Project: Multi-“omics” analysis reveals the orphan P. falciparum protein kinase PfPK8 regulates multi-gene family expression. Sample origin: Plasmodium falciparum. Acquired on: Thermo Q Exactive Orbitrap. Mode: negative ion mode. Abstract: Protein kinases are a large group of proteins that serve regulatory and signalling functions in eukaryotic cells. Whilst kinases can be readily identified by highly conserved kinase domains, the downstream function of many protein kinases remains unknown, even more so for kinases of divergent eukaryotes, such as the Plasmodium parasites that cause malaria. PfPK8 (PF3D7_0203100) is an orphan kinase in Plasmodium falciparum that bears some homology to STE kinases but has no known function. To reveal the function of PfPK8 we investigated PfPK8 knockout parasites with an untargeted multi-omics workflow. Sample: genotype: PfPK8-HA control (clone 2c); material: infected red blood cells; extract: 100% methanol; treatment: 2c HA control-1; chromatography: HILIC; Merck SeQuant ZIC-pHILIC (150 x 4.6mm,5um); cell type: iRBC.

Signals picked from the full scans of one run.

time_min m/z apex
30.23 223.798 5.9e4
30.26 100.986 3.8e5
30.28 112.994 3.5e5
30.28 112.975 2.3e5
30.33 149.018 6.6e4
30.34 112.972 8.7e4
30.34 113.001 5.9e4
30.39 112.998 9.0e4
30.51 112.996 2.4e5
30.57 112.994 3.0e5
30.59 112.974 1.3e5
30.62 112.978 2.8e5
30.66 112.972 6.5e4
30.72 100.986 4.0e5
30.72 113.989 3.0e5
31.03 100.986 3.8e5
31.06 112.977 3.5e5
31.13 112.994 3.2e5
31.18 112.996 2.1e5
31.31 112.998 1.2e5
31.33 100.986 3.7e5
31.36 113.989 3.1e5
31.59 100.986 3.9e5
31.67 100.986 3.5e5
31.74 112.972 8.4e4
31.76 100.986 3.7e5
